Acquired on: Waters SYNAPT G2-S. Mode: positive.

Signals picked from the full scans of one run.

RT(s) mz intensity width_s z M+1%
321 251.162 1.7e4 5 1 15
327 259.096 2.0e4 4 - -
328 298.201 2.1e4 4 - -
330 705.381 1.2e4 6 1 33
331 374.253 1.4e4 6 1 19
336 623.854 2.1e4 3 2 68
337 677.343 1.5e4 6 3 112
343 244.154 7.0e3 3 - -
346 937.962 1.4e4 3 - -
346 398.253 5.8e3 3 - -
349 1162.325 1.5e4 10 - -
350 1097.661 1.4e5 4 - -
350 1166.328 1.2e5 4 - -
350 1097.544 1.0e5 4 1 8
350 1036.626 8.8e4 4 - -
350 1036.960 7.8e4 5 - -
350 982.173 6.0e4 4 - -
350 1037.017 5.8e4 5 - -
350 982.437 5.2e4 4 - -
350 1166.643 4.5e4 4 - -
350 1037.126 3.8e4 5 - -
350 933.264 3.5e4 6 - -
350 933.314 3.3e4 4 - -
350 933.113 3.3e4 4 - -
350 933.164 3.2e4 4 - -
350 1165.886 3.2e4 4 - -
350 933.214 3.1e4 4 - -
350 933.365 3.0e4 4 - -
350 933.064 2.7e4 4 - -
350 1090.188 2.3e4 5 - -
350 1029.624 2.2e4 4 - -
350 933.014 2.0e4 4 2 61
350 933.415 2.0e4 4 - -
350 1166.763 1.9e4 5 - -
350 1029.512 1.9e4 5 - -
350 1099.956 1.6e4 8 - -
350 1090.309 1.5e4 4 - -
350 932.964 1.4e4 5 2 108
350 888.823 1.4e4 4 - -
350 1038.788 1.3e4 8 3 150
350 888.870 1.2e4 4 - -
350 1096.655 9.5e3 6 - -
350 1172.390 9.5e3 6 - -
350 888.681 8.9e3 4 - -
351 1097.839 1.2e5 4 1 6
351 1036.904 1.0e5 4 1 7
351 1097.898 9.5e4 4 - -
351 982.224 6.7e4 7 - -
351 982.382 5.5e4 4 - -
351 1036.514 4.2e4 6 3 249
351 982.541 3.7e4 6 - -
351 1158.140 2.1e4 6 - -
351 1090.251 2.1e4 7 - -
351 1097.308 1.9e4 8 - -
351 1168.640 1.7e4 10 - -
351 1165.825 1.5e4 5 - -
351 1090.368 1.4e4 8 - -
351 1039.070 1.4e4 10 - -
351 982.696 9.8e3 10 - -
351 984.065 7.5e3 7 - -
351 1038.621 7.4e3 8 3 174
351 1176.329 6.4e3 7 - -
352 1101.367 1.3e5 12 - -
352 1101.426 1.1e5 11 - -
352 1040.293 9.9e4 12 - -
352 1170.138 9.1e4 13 - -
352 1040.181 8.8e4 7 - -
352 1101.249 7.5e4 9 - -
352 1040.125 6.2e4 7 3 118
352 1101.192 5.6e4 8 1 14
352 1169.952 4.8e4 8 - -
352 1169.890 4.0e4 12 - -
352 985.383 3.5e4 19 - -
352 936.362 3.1e4 10 - -
352 1100.192 1.9e4 14 - -
352 984.487 1.3e4 7 - -
352 1093.896 1.1e4 7 - -
352 984.436 1.0e4 8 - -
352 1162.011 9.8e3 7 - -
352 1033.345 7.4e3 7 - -
352 978.802 6.3e3 7 - -
352 1167.835 5.8e3 5 - -
353 1101.485 9.9e4 9 - -
353 1170.202 9.3e4 12 - -
353 1040.347 9.0e4 12 - -
353 1101.309 8.5e4 8 - -
353 1040.237 8.1e4 9 - -
353 985.593 6.6e4 7 - -
353 985.541 6.2e4 11 - -
353 985.645 6.2e4 12 - -
353 985.698 6.0e4 9 - -
353 985.435 5.5e4 10 - -
353 985.751 5.4e4 9 - -
353 985.487 5.4e4 7 - -
353 1039.291 4.1e4 8 - -
353 1101.131 3.9e4 12 - -
353 1039.235 3.6e4 7 3 175
353 1101.011 3.3e4 17 - -
353 936.413 3.3e4 7 - -
353 1101.072 3.2e4 8 1 52
353 936.464 3.2e4 7 - -
353 1169.825 3.2e4 13 1 72
353 1100.250 2.7e4 16 - -
353 935.662 2.7e4 7 2 69
353 985.067 2.6e4 9 1 62
353 936.513 2.5e4 7 - -
353 1039.958 2.5e4 13 - -
353 935.613 2.3e4 7 2 60
353 936.564 2.0e4 7 - -
353 984.539 2.0e4 8 - -
353 985.276 2.0e4 7 - -
353 935.713 1.9e4 7 2 132
353 935.762 1.8e4 10 2 171
353 935.510 1.7e4 13 - -
353 935.462 1.5e4 8 - -
353 891.823 1.3e4 7 - -
353 891.920 1.3e4 7 - -
353 935.412 1.3e4 8 2 69
353 891.728 1.2e4 7 - -
353 1033.180 1.2e4 10 - -
353 1093.777 1.2e4 6 - -
353 935.364 1.1e4 8 2 89
353 891.776 1.1e4 7 - -
353 1099.545 1.0e4 8 - -
353 891.966 9.9e3 7 - -
353 1099.659 9.9e3 8 - -
353 936.060 9.8e3 7 - -
353 1032.289 9.6e3 5 - -
353 892.013 8.8e3 7 - -
353 936.009 8.3e3 7 - -
353 1032.178 8.2e3 8 - -
353 978.746 7.6e3 4 - -
353 1032.123 6.6e3 7 3 105
353 1107.192 6.6e3 7 - -
353 1032.565 6.4e3 5 - -
353 1092.716 5.9e3 6 - -
354 1169.263 9.5e4 12 1 104
354 1100.542 8.8e4 11 1 102
354 1101.661 8.1e4 12 - -
354 1101.603 8.1e4 13 - -
354 1169.388 7.6e4 15 - -
354 1100.602 6.8e4 11 - -
354 1100.484 6.8e4 11 - -
354 1040.515 6.1e4 11 - -
354 1100.782 5.8e4 14 1 110
354 1100.719 5.7e4 13 - -
354 1100.425 5.6e4 13 - -
354 1169.514 5.6e4 14 2 121
354 1169.139 4.9e4 14 - -
354 1039.346 4.8e4 8 - -
354 1040.626 4.4e4 7 - -
354 985.804 4.4e4 15 - -
354 984.855 4.3e4 7 - -
354 1100.836 4.1e4 11 - -
354 984.749 4.1e4 15 - -
354 984.801 3.9e4 8 - -
354 984.906 3.8e4 7 - -
354 1040.683 3.8e4 7 - -
354 984.696 3.7e4 8 - -
354 1039.735 3.6e4 7 3 142
354 984.959 3.2e4 7 - -
354 984.645 2.9e4 9 - -
354 1169.639 2.8e4 7 - -
354 935.812 1.8e4 7 2 176
354 1161.260 1.1e4 6 - -
354 1161.323 1.0e4 8 - -
354 1033.235 1.0e4 6 - -
354 1093.069 9.8e3 7 1 104
354 1092.834 8.5e3 7 - -
354 892.059 7.1e3 7 - -
354 1107.369 7.1e3 10 - -
354 1093.248 6.9e3 6 - -
354 978.113 6.3e3 7 - -
355 1170.578 5.5e4 10 - -
355 1101.900 4.9e4 16 - -
355 1101.839 4.7e4 10 - -
355 1170.704 3.5e4 6 - -
355 1040.848 1.9e4 7 - -
355 1093.951 1.2e4 7 - -
355 986.119 1.1e4 7 - -
355 1093.012 1.1e4 7 - -
355 1041.013 8.9e3 5 - -
355 936.815 8.1e3 5 - -
355 1162.451 8.0e3 7 - -
355 891.107 7.8e3 6 - -
355 1161.012 7.1e3 8 - -
355 1171.079 7.0e3 5 - -
355 1162.578 6.7e3 5 - -
355 1037.625 6.4e3 5 - -
357 1170.891 1.5e4 6 - -
359 1169.196 1.6e5 5 - -
359 1100.662 1.3e5 13 - -
359 1170.327 1.2e5 14 - -
359 1101.722 1.1e5 11 - -
359 1040.568 1.0e5 12 - -
359 1170.390 9.1e4 15 - -
359 1100.958 9.0e4 4 1 53
359 1169.076 8.7e4 9 - -
359 1039.455 8.3e4 10 - -
359 1039.624 7.7e4 11 - -
